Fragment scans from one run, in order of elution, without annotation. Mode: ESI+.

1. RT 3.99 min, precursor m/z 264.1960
# Product m/z;Height
264.1960;1000
121.1013;190
124.1122;103
98.0966;66
107.0856;64
167.1069;55
149.0962;52
232.1461;39
246.1121;31
220.2062;30
123.1168;29
246.1489;29
218.1171;18
204.1597;12
93.0699;10
100.1120;10
246.1855;9
232.0970;9
246.0764;8
125.0962;8
124.0758;8
105.0698;8

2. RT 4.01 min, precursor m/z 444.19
# Product m/z;Height
391.1395;1000
409.1547;993
363.1445;757
345.1338;718
373.1284;600
363.1070;455
427.1692;433
409.1098;417
317.1386;370
391.0995;359
331.1179;352
327.1228;349
299.1281;344
381.1111;341
381.1612;338
349.1294;331
285.1123;295
317.1018;274
303.1224;266
257.1179;243
301.1447;237
271.1337;236

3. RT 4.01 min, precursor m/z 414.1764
# Product m/z;Height
379.1395;1000
361.1287;739
333.1338;698
397.1516;697
315.1227;537
414.1790;426
351.1449;413
379.1012;387
287.1281;315
343.1180;302
333.0966;283
273.1121;255
351.1075;235
319.1182;227
297.1122;217
269.1179;210
301.1073;203
215.1074;201
227.1074;198
361.1667;198
315.1594;197
337.1288;194

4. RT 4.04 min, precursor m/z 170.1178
# Product m/z;Height
97.1013;1000
125.0962;928
107.0856;878
170.1177;747
83.0857;562
124.1122;500
135.0806;406
79.0545;397
142.1229;317
93.0700;195
153.0912;171
81.0701;141
100.1122;138
86.0602;129
152.1069;117
109.1013;111
110.0683;67
100.0758;65
111.0806;58
117.0701;43
82.0654;42
91.0544;32

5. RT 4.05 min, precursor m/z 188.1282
# Product m/z;Height
170.1178;1000
125.0963;329
107.0856;281
97.1013;250
135.0805;225
142.1229;200
153.0912;174
124.1122;125
83.0857;111
152.1072;74
79.0545;65
93.0700;47
171.1014;38
109.1013;30
81.0701;24
100.1123;20
86.0603;17
111.0807;16
84.0446;15
100.0756;14
188.1279;13
117.0697;12

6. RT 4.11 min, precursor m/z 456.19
# Product m/z;Height
421.1539;1000
403.1393;867
375.1454;791
357.1333;652
439.1662;458
329.1388;376
385.1286;376
311.1280;342
393.1613;331
315.1224;319
361.1298;305
456.1833;268
375.1016;263
339.1225;260
421.1066;259
283.1329;254
393.1170;246
297.1124;228
447.3494;224
347.1510;221
313.1432;202
257.1176;201

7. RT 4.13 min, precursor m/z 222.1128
# Product m/z;Height
222.1129;1000
194.1178;488
205.0861;88
177.0912;86
204.1384;76
204.1019;64
176.1068;55
178.1229;45
149.0969;26
177.1102;23
148.1123;22
148.0754;21
136.1120;19
131.0857;17
134.0603;16
136.0756;14
158.0965;12
96.0806;12
105.0699;12
107.0853;12
129.0909;11
133.1012;10

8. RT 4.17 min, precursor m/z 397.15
# Product m/z;Height
379.1387;1000
361.1295;979
333.1338;893
315.1229;834
348.1083;832
287.1282;694
380.1335;654
291.1313;607
351.1471;546
227.1065;531
241.1232;503
274.1066;502
362.1266;494
273.1130;477
343.1184;449
319.1207;435
215.1070;434
269.1174;429
330.0973;415
255.1010;399
185.0963;396
173.0967;388

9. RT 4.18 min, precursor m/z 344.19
# Product m/z;Height
344.1865;1000
148.1123;729
309.1337;75
291.1231;47
327.1441;45
263.1284;42
309.0972;41
281.1384;29
281.1025;28
245.1173;26
243.1018;26
263.0923;24
327.1075;23
291.0870;18
191.1067;16
203.1068;15
189.0911;15
249.1115;14
273.1128;14
217.0881;14
177.0911;14
267.1232;14

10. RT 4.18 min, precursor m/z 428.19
# Product m/z;Height
393.1557;1000
375.1451;917
393.1170;880
347.1501;754
347.1125;695
329.1387;677
375.1068;591
365.1235;558
411.1201;479
357.1339;435
411.1674;393
301.1070;379
329.1013;378
301.1432;367
311.1278;334
365.1609;320
319.1179;301
184.0733;293
333.1342;290
269.1176;288
283.1330;285
287.1278;262

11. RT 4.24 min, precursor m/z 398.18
# Product m/z;Height
363.1448;1000
381.1552;782
345.1338;705
317.1386;672
363.1071;500
299.1277;460
335.1497;430
380.1315;349
271.1329;341
398.1809;320
317.1017;315
335.1127;314
381.1173;282
327.1226;266
289.1429;245
345.0963;232
257.1173;230
229.1227;229
303.1224;212
227.1072;205
380.1796;194
275.1278;185

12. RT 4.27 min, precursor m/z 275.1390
# Product m/z;Height
275.1391;1000
230.1176;234
122.0601;120
204.1387;92
188.1071;87
161.0960;76
247.1453;70
187.1116;62
159.1167;60
136.0760;56
232.1340;56
257.1277;54
229.1237;51
243.1145;47
173.0960;45
145.1012;44
202.1228;43
133.1012;43
157.1007;41
143.0856;40
123.0803;40
93.0701;38

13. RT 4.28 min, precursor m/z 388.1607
# Product m/z;Height
87.0443;1000
131.0704;241
353.1241;209
335.1129;156
307.1189;142
219.1236;114
89.0599;113
325.1288;109
335.1497;107
353.1610;96
289.1079;94
113.0597;88
371.1305;86
324.2645;73
261.1124;71
317.1393;69
279.1237;68
289.1436;67
293.1021;54
317.1028;54
133.0862;54
219.1021;49

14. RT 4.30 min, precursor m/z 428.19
# Product m/z;Height
393.1557;1000
375.1447;788
393.1167;730
329.1386;644
347.1499;605
347.1126;552
411.1753;436
365.1230;424
357.1335;401
375.1064;381
411.1271;372
301.1434;330
329.1016;329
301.1070;323
365.1614;310
287.1278;272
311.1276;261
319.1178;253
315.1223;248
283.1332;236
241.1232;230
333.1339;228

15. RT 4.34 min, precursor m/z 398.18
# Product m/z;Height
363.1449;1000
381.1561;719
345.1336;599
317.1388;507
299.1275;379
363.1066;357
335.1497;311
398.1825;282
271.1329;246
335.1125;229
317.1021;219
345.1707;218
327.1229;218
381.1169;212
257.1172;205
303.1233;199
229.1223;181
380.1771;176
380.1289;175
289.1432;173
215.1071;164
294.1712;152

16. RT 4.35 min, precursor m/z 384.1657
# Product m/z;Height
349.1285;1000
367.1384;876
303.1226;583
331.1175;491
321.1335;483
331.1545;344
349.1656;340
103.0390;337
384.1675;304
285.1123;301
257.1174;249
229.1224;234
275.1279;222
89.0599;218
366.1570;214
303.1586;213
285.1483;194
215.1071;185
259.1334;177
133.0859;176
348.1471;172
367.1772;172

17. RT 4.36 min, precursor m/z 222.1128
# Product m/z;Height
222.1134;1000
204.1021;152
204.1383;52
176.1060;12
207.1123;8
178.0860;8
162.0920;7
194.1183;7
176.0710;7
148.0763;6
190.1224;6
162.0553;6
204.0675;6

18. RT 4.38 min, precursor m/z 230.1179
# Product m/z;Height
107.0492;1000
124.0759;269
230.1182;124
79.0545;14

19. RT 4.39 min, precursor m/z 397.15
# Product m/z;Height
397.1507;1000
333.1342;897
379.1371;896
315.1227;795
361.1290;712
380.1326;549
287.1280;529
269.1178;507
273.1127;480
227.1080;463
351.1463;457
362.1258;457
343.1165;430
215.1069;426
301.1075;422
189.0909;417
319.1190;407
255.1019;400
245.1171;398
229.1226;398
231.1019;393
213.0918;391

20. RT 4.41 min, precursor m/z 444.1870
# Product m/z;Height
409.1515;1000
391.1385;943
363.1442;706
345.1339;686
427.1641;448
373.1262;415
317.1387;408
381.1573;394
299.1275;380
331.1179;377
327.1232;356
303.1226;326
349.1290;315
363.1066;286
285.1122;280
257.1169;231
377.1231;223
313.1069;222
345.1713;207
215.1084;207
271.1311;204
289.1068;203

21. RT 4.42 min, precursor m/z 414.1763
# Product m/z;Height
379.1392;1000
361.1282;657
333.1334;628
397.1501;499
315.1226;422
351.1446;412
287.1280;327
361.1664;289
343.1178;230
379.1774;211
319.1182;209
315.1593;208
414.1703;199
337.1285;191
301.1073;188
305.1380;184
273.1125;178
333.1700;164
245.1173;163
227.1076;161
215.1074;154
255.1026;154

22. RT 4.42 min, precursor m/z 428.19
# Product m/z;Height
393.1557;1000
375.1450;883
347.1496;772
393.1167;748
329.1388;658
347.1123;511
357.1335;466
411.1749;464
375.1060;451
365.1231;437
411.1277;408
301.1435;407
365.1614;380
283.1330;318
333.1338;317
311.1278;297
301.1070;292
287.1281;287
273.1125;280
315.1230;272
329.1013;249
319.1175;242

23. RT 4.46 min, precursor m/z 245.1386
# Product m/z;Height
111.0441;1000
245.1386;618
129.0546;566
101.0598;488
187.0965;273
83.0493;257
169.0860;184
147.0652;139
95.0856;65
141.0910;50
123.0805;43
85.0286;38
227.1277;34
136.0756;21
125.0962;14
85.0649;11
105.0698;11

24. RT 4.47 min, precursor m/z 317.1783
# Product m/z;Height
317.1812;1000
81.0700;114
107.0857;104
93.0700;98
121.0649;83
95.0857;76
173.1325;76
163.0757;75
123.1170;72
299.1336;67
109.0649;67
95.0492;66
145.1015;60
271.1348;55
105.0701;54
97.0651;53
119.0860;51
299.1685;49
121.1017;48
181.0859;47
177.0914;47
186.1364;47

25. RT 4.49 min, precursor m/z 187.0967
# Product m/z;Height
101.0598;1000
111.0442;971
129.0547;744
187.0970;689
83.0494;294
147.0654;181
141.0910;86
95.0856;85
169.0862;66
85.0286;58
123.0805;53
88.0217;52
127.0754;26
109.1013;23
95.0495;21
81.0702;20
159.1166;19
109.0650;17
99.0442;17
83.0858;16
85.0650;16
151.1121;15

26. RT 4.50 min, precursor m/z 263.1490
# Product m/z;Height
245.1386;1000
111.0442;795
187.0967;787
101.0598;488
129.0547;482
147.0653;162
169.0862;152
83.0493;143
95.0855;51
246.1128;50
141.0911;42
123.0805;36
227.1284;28
124.0757;28
85.0285;27
217.1208;24
203.1060;22
189.0906;19
218.1176;19
157.1011;19
217.0851;18
105.0700;15

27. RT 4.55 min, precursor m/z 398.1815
# Product m/z;Height
363.1448;1000
381.1552;620
345.1339;597
317.1387;520
335.1497;415
299.1278;382
317.1023;257
398.1845;255
363.1067;240
271.1332;230
335.1121;228
257.1178;221
327.1231;202
303.1230;198
229.1225;196
381.1169;190
289.1439;188
380.1754;164
345.1705;158
275.1281;157
301.1439;154
345.0969;147

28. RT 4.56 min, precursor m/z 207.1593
# Product m/z;Height
131.1067;1000
117.0910;102
87.0807;92
99.0806;32
207.1576;29
161.0962;24
81.0700;23
147.0806;22
89.0598;20
105.0700;18
119.0856;16
133.1015;16
103.0752;15

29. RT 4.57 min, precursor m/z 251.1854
# Product m/z;Height
117.0911;1000
251.1857;152
175.1331;131
99.0805;55
135.1017;38
115.0755;32
193.1437;25
101.0962;21
233.1750;18
138.0916;16
189.1275;16
173.0963;12
219.1141;11

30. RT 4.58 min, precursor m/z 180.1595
# Product m/z;Height
117.0911;1000
163.1330;244
89.0598;174

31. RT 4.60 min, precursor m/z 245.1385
# Product m/z;Height
111.0440;1000
245.1383;622
129.0546;566
101.0597;517
187.0965;292
83.0493;239
169.0860;181
147.0652;148
95.0855;60
141.0909;48
85.0285;42
123.0804;36
227.1279;33
125.0961;16
105.0699;11
85.0648;10

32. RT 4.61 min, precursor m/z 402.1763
# Product m/z;Height
367.1390;1000
349.1280;796
321.1333;738
339.1441;493
303.1224;485
385.1476;382
275.1280;353
331.1173;325
307.1175;322
349.1655;310
261.1124;277
331.1540;275
293.1384;246
289.1067;241
243.1018;239
325.1281;231
173.0960;225
353.1238;218
215.1069;217
367.1764;212
247.0962;208
335.1124;206

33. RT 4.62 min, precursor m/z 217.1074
# Product m/z;Height
155.0704;1000
173.0811;923
217.1074;727
111.0442;614
129.0547;241
83.0493;160
101.0599;144
199.0966;114
89.0599;111
127.0754;52
85.0650;32
89.0234;26
113.0598;23
147.0655;22
87.0442;20
83.0857;19
111.0805;17
175.0757;14
171.1169;14
202.0203;11
143.0857;11
157.1015;10

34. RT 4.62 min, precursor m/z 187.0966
# Product m/z;Height
111.0442;1000
101.0599;957
129.0547;715
187.0973;640
137.0599;550
109.0650;350
83.0494;289
147.0654;169
81.0701;108
141.0910;91
95.0856;74
88.0217;57
169.0863;54
127.0754;52
123.0805;43
85.0286;32
155.0707;28
93.0702;24
79.0543;23
93.0368;22
159.1171;21
95.0491;21

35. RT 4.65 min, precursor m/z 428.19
# Product m/z;Height
393.1553;1000
375.1446;777
347.1497;610
329.1385;508
393.1161;465
411.1716;415
301.1435;378
357.1336;355
347.1122;353
333.1338;320
428.1931;302
365.1227;300
365.1610;272
287.1280;269
375.1058;242
315.1230;240
311.1274;237
283.1328;234
319.1182;230
285.1487;221
301.1073;213
411.1250;191

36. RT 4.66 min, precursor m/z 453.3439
# Product m/z;Height
453.3439;1000
435.3333;330
209.1650;257
100.1121;234
210.1490;216
336.2282;91
226.1917;91
182.1541;73
326.2803;45
139.0866;28
128.0707;24
111.0443;20
83.0857;19
417.3232;17
228.1595;16
227.1756;14
335.2443;14
127.0866;13
308.2692;11
140.0705;11
192.1384;10
343.3062;8

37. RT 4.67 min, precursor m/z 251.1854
# Product m/z;Height
117.0911;1000
251.1843;205
175.1331;131
99.0805;70
135.1016;51
193.1434;38
219.1138;38
109.1013;38
233.1152;35
205.1223;32
191.1046;31
115.0753;30
149.0962;28
145.1011;27
101.0961;27
83.0494;27
187.1116;26
177.0912;25
205.0849;25
81.0702;23
107.0858;23
163.0752;22

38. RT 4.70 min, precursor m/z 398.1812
# Product m/z;Height
363.1444;1000
381.1552;771
317.1385;614
345.1335;571
335.1494;424
299.1277;349
271.1332;303
289.1434;262
363.1066;223
345.1708;200
229.1228;188
363.1816;179
381.1159;176
303.1229;174
398.1814;174
257.1178;167
380.1753;165
335.1122;159
327.1226;156
273.1484;150
275.1281;146
157.1013;145

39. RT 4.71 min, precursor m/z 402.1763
# Product m/z;Height
367.1388;1000
321.1337;765
349.1283;715
303.1225;523
339.1441;515
349.1654;390
331.1175;358
275.1280;346
261.1128;333
385.1500;331
289.1074;330
307.1176;330
325.1286;285
293.1384;257
367.1770;254
331.1544;244
243.1015;242
303.1592;228
353.1234;227
257.1175;212
279.1229;197
335.1128;184

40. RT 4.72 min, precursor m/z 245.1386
# Product m/z;Height
111.0442;1000
245.1387;688
129.0547;616
101.0598;567
187.0967;359
83.0493;225
169.0862;199
147.0653;165
95.0856;63
141.0911;46
123.0806;43
227.1279;40
85.0286;39
125.0962;26
97.1014;14
107.0855;13
105.0700;13
151.0753;12
85.0650;11
81.0701;11

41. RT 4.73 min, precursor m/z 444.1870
# Product m/z;Height
99.0442;1000
117.0547;553
409.1486;255
391.1393;206
363.1448;194
345.1342;146
349.1289;107
303.1230;97
381.1571;92
331.1184;89
427.1644;86
317.1388;86
373.1280;84
299.1281;84
391.1780;77
373.1666;69
285.1128;67
89.0599;65
395.1328;61
161.0814;60
345.1707;56
335.1499;56

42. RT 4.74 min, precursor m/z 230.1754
# Product m/z;Height
174.1126;1000
230.1752;361
130.1227;335
112.1121;279
84.0809;21
95.0856;18

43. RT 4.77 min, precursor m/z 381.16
# Product m/z;Height
381.1572;1000
363.1444;687
317.1394;685
345.1341;649
299.1279;507
271.1333;470
257.1177;464
229.1223;448
335.1509;374
215.1071;340
289.1437;336
164.0707;330
243.1019;314
303.1242;307
211.1128;305
173.0963;303
275.1282;302
145.1015;297
243.1378;290
157.1015;287
285.1127;279
227.1431;277

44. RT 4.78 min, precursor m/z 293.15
# Product m/z;Height
188.1071;1000
105.0700;766
122.0965;670
130.0500;648
233.1289;294
205.1339;271
84.0446;209
234.1126;180
293.1488;142
247.1450;137
187.1235;135
251.1392;125
172.0605;92
275.1394;90
126.0550;40
248.1281;21
229.1214;17
173.0960;13
204.1383;12
257.1266;11
215.1059;11
145.1013;10

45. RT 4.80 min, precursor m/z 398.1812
# Product m/z;Height
363.1444;1000
381.1552;677
317.1388;559
345.1335;517
335.1494;391
299.1277;350
345.1709;259
398.1844;243
271.1331;242
289.1436;223
303.1222;215
257.1178;175
363.1815;167
327.1234;164
229.1226;145
275.1282;143
363.1072;143
321.1339;142
273.1488;142
335.1118;141
243.1383;130
285.1124;126

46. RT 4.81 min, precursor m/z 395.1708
# Product m/z;Height
395.1727;1000
377.1623;933
313.1431;768
359.1500;764
331.1552;719
285.1487;483
377.1230;472
271.1335;462
331.1187;461
157.1013;424
257.1170;414
229.1227;404
317.1398;399
215.1068;398
173.0962;391
243.1384;388
299.1289;378
267.1379;377
303.1232;375
285.1127;374
341.1389;372
378.1596;370

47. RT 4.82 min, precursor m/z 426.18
# Product m/z;Height
391.1390;1000
409.1466;661
345.1336;625
373.1281;494
363.1442;463
327.1228;359
373.1659;356
391.1777;355
299.1274;332
317.1385;257
322.2013;253
345.1707;232
349.1283;229
327.1594;199
241.1232;199
257.1180;196
331.1171;195
229.1225;195
271.1333;173
299.1640;172
355.1198;170
303.1227;169

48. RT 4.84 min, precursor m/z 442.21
# Product m/z;Height
407.1329;1000
389.1606;699
361.1276;683
407.1720;600
389.1219;595
343.1547;524
379.1359;501
361.1655;477
425.1348;471
371.1490;419
343.1174;399
315.1226;395
301.1433;279
333.1334;274
329.1386;263
325.1431;260
347.1118;257
425.1850;247
287.1281;228
301.1068;228
319.1175;224
315.1589;218

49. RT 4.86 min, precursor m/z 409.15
# Product m/z;Height
409.1482;1000
391.1348;487
345.1343;409
373.1246;346
327.1227;319
299.1278;314
247.0845;301
373.1697;301
363.1449;298
327.1591;281
257.1180;271
391.1797;267
271.1336;257
157.1014;251
317.1387;233
355.1555;227
331.1181;225
285.1153;221
225.1288;216
189.0914;214
345.1709;213
229.1223;211

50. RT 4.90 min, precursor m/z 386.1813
# Product m/z;Height
351.1443;1000
333.1334;621
305.1383;589
369.1552;527
323.1487;382
287.1278;379
259.1331;276
245.1171;262
315.1224;213
291.1227;211
277.1435;209
351.1069;191
323.1125;187
333.1698;173
351.1811;170
273.1122;160
309.1333;156
217.1226;149
305.1020;144
319.1176;144
241.1225;139
337.1292;138

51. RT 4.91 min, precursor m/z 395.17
# Product m/z;Height
395.1729;1000
377.1628;770
359.1500;741
331.1547;722
313.1432;681
271.1334;528
285.1485;480
331.1177;469
229.1226;438
317.1389;428
215.1071;390
257.1169;388
341.1388;378
378.1598;378
299.1274;346
267.1381;344
157.1013;343
243.1016;341
377.1224;338
285.1123;335
349.1258;331
201.0907;329

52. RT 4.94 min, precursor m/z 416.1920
# Product m/z;Height
381.1575;1000
363.1466;947
335.1511;709
317.1406;556
345.1356;382
303.1248;380
335.1140;359
321.1355;351
353.1622;343
381.1179;334
399.1691;320
289.1452;312
353.1249;300
339.1464;270
275.1295;261
257.1190;256
299.1299;253
289.1093;243
349.1308;243
220.1695;236
307.1194;236
271.1345;234

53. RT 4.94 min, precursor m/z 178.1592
# Product m/z;Height
178.1593;1000
136.1123;928
170.0965;65
110.0965;53
81.0702;31
94.0652;30
98.0966;30
108.0809;21
124.1123;17
84.0810;13
79.0545;13
171.1027;12
122.0970;10
123.1042;10
88.0218;10
119.0855;9
134.0966;9

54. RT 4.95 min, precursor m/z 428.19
# Product m/z;Height
393.1545;1000
375.1442;731
347.1492;661
329.1385;496
411.1695;488
365.1596;359
301.1432;359
357.1331;350
393.1159;332
287.1275;296
315.1226;294
347.1123;285
333.1335;279
365.1224;244
351.1441;244
283.1331;210
269.1174;201
273.1133;194
375.1823;193
375.1053;190
305.1384;189
311.1276;186

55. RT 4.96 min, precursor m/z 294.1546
# Product m/z;Height
87.0442;1000
105.0547;393
155.0704;364
173.0810;356
191.0916;280
259.1175;57
276.1227;31
277.1280;23
258.1126;15
150.0915;14
131.0704;14
241.1068;12

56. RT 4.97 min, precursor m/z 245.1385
# Product m/z;Height
125.0963;1000
189.1124;852
97.1014;801
245.1389;791
227.1282;381
107.0857;224
83.0858;208
171.1021;166
135.0807;114
153.0912;95
81.0701;89
79.0545;88
111.0442;76
93.0700;71
143.1068;60
83.0494;54
109.1012;46
129.0546;44
111.0806;43
101.0598;40
199.1121;32
227.0845;32

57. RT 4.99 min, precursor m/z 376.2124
# Product m/z;Height
376.2115;1000
206.1179;159
358.2021;114
332.2225;48
107.0857;41
153.0911;27
341.1234;23
295.1173;21
316.1919;21
298.1796;18
313.1280;18
93.0699;18
323.1462;17
125.0963;16
109.0650;16
281.1021;15
323.1180;15
341.1572;15
340.1923;15
249.1126;14
127.0756;13
267.1212;12

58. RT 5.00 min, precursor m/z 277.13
# Product m/z;Height
230.9786;1000
258.9733;593
128.0620;62
202.9836;41
168.0570;28
229.9706;14
155.0491;14
182.9423;12

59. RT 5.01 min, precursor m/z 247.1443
# Product m/z;Height
202.1228;1000
247.1451;765
230.1179;354
174.0917;133
174.1279;111
212.1073;91
147.0554;89
188.1072;68
187.1123;59
159.1162;49
201.1266;47
229.1265;42
200.0945;42
113.0949;41
133.1013;39
176.1078;38
145.1012;36
159.0808;34
131.0856;34
173.0958;34
85.0999;32
119.0855;32

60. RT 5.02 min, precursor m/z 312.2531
# Product m/z;Height
186.1491;1000
276.2323;508
294.2426;489
312.2531;228
168.1385;178
295.1538;75
295.1172;69
277.1432;68
294.1346;55
277.1071;49
249.1121;43
138.1279;38
231.1379;33
126.0918;33
109.1012;31
231.1019;30
259.1331;28
124.0759;28
112.1122;28
142.1230;26
150.1281;23
203.1069;23

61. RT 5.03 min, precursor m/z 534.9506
# Product m/z;Height
230.9789;1000
276.9841;415
534.9512;385
258.9736;291
455.1892;69
128.0623;37
202.9845;27
95.0493;22
168.0572;21
109.0649;13
147.0809;12
261.1273;12
177.0918;11
481.1901;10

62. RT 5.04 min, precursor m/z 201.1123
# Product m/z;Height
111.0442;1000
129.0548;646
115.0755;504
201.1124;504
83.0494;228
143.0704;204
97.0649;139
161.0811;129
169.0862;65
95.0856;51
141.0911;44
123.0805;35
85.0288;18
99.0806;16
109.0650;15
137.0963;15
81.0703;15
105.0701;11
85.0650;10
187.0966;10
109.1013;10

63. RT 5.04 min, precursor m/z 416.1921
# Product m/z;Height
381.1563;1000
363.1456;752
335.1504;747
317.1395;629
353.1610;436
345.1344;425
321.1351;412
303.1235;387
335.1127;360
399.1694;356
381.1171;346
275.1287;327
289.1443;314
353.1237;302
367.1407;300
257.1183;293
339.1453;285
271.1335;278
307.1186;277
349.1298;268
299.1290;251
289.1083;241

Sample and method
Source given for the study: environmental samples
MS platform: Q Exactive
Material: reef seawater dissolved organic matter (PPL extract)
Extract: solid-phase extraction (PPL)
Setting: coral reef, Moorea
Data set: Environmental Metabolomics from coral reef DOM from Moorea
